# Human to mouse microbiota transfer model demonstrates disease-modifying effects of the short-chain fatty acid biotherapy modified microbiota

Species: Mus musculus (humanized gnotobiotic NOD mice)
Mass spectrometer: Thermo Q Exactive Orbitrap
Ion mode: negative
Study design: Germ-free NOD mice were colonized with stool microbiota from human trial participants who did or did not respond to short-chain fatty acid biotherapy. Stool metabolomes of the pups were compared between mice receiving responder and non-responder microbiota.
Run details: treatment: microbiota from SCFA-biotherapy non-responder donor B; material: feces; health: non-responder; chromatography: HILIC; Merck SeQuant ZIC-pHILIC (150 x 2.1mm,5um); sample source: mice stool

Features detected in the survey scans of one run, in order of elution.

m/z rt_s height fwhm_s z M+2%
362.133 815 3.7e5 17 - -
283.104 815 3.7e5 23 - -
294.009 815 3.5e5 21 - -
356.157 815 2.9e5 17 - -
159.066 815 2.6e5 43 - -
302.136 816 1.4e6 22 1 -
243.062 816 4.9e5 18 - -
274.056 816 4.7e5 26 - -
338.109 816 4.0e5 40 - -
363.166 817 1.2e6 17 1 -
273.146 817 3.7e5 17 - -
286.105 818 1.1e6 40 - -
941.297 818 3.3e5 21 1 -
375.139 818 2.9e5 20 - -
209.045 819 4.0e5 27 - -
324.131 820 4.0e5 51 - -
228.037 820 1.3e6 21 - -
267.051 820 2.8e5 37 - -
507.245 820 2.7e5 22 - -
148.061 820 2.6e5 16 - -
212.056 821 1.6e6 35 - -
355.113 821 8.9e5 13 - -
679.229 821 3.8e5 21 1 -
414.139 821 3.3e5 16 - -
358.055 821 2.8e5 22 - -
301.104 822 1.3e6 26 - -
160.061 822 7.2e5 55 - -
245.093 822 4.0e5 14 - -
219.087 822 2.9e5 45 - -
333.131 823 6.6e5 12 - -
238.083 823 5.7e5 30 - -
173.009 823 3.5e5 23 - -
123.069 823 3.1e5 20 - -
409.134 823 3.0e5 26 - -
346.056 824 2.1e6 15 1 -
272.089 824 1.0e6 34 - -
456.173 824 5.4e5 22 - -
107.049 824 4.4e5 17 - -
152.986 824 4.3e5 14 - -
1073.334 824 3.3e5 14 - -
167.059 824 2.9e5 18 - -
211.083 824 2.7e5 16 - -
222.020 825 4.5e5 15 - -
218.078 825 4.2e5 22 - -
312.120 825 4.1e5 26 - -
374.157 826 1.0e6 33 - -
250.045 826 6.5e5 19 - -
122.088 826 2.9e5 10 - -
227.056 827 4.3e5 32 - -
186.575 827 3.8e5 33 - -
152.035 827 3.6e5 21 - -
296.076 828 7.8e5 19 - -
196.025 828 7.2e5 24 - -
154.018 828 4.3e5 20 - -
265.058 828 3.3e5 19 - -
231.098 829 1.3e6 23 - -
339.093 829 1.1e6 31 1 -
182.057 829 5.5e5 25 - -
343.061 829 3.7e5 24 - -
206.997 829 3.4e5 37 - -
531.124 829 3.1e5 16 - -
203.104 830 9.7e5 17 - -
266.028 830 4.1e5 22 - -
516.101 830 3.6e5 13 - -
263.060 831 1.5e6 52 1 -
239.115 831 1.5e6 15 - -
373.161 831 4.4e5 26 - -
327.088 831 4.4e5 23 - -
373.136 831 3.0e5 15 - -
197.012 831 2.8e5 20 - -
258.061 831 1.1e6 32 - -
419.167 831 3.8e5 14 - -
206.067 831 3.7e5 20 - -
369.049 831 2.6e5 28 - -
292.090 833 3.4e5 13 - -
270.109 834 2.4e6 16 1 -
274.081 835 4.0e5 15 - -
360.142 836 8.2e5 67 - -
332.111 836 3.7e5 24 - -
152.064 836 2.6e5 19 - -
272.173 837 4.5e5 15 - -
371.158 838 5.2e5 31 - -
199.061 839 4.8e5 37 - -
248.114 839 4.1e5 18 - -
126.530 839 3.9e5 28 - -
394.125 839 3.3e5 26 - -
284.039 839 3.3e5 25 - -
335.092 839 3.2e5 25 - -
176.044 839 3.2e5 16 - -
350.158 839 2.6e5 15 - -
224.068 840 1.3e6 16 - -
181.072 840 1.1e6 22 - -
210.077 840 4.1e5 33 - -
218.067 843 2.7e6 53 - -
285.028 843 3.8e5 18 - -
176.056 844 1.1e6 29 - -
244.167 844 4.7e5 17 - -
414.199 844 3.2e5 16 - -
333.028 845 7.6e5 17 - -
391.135 845 4.8e5 27 - -
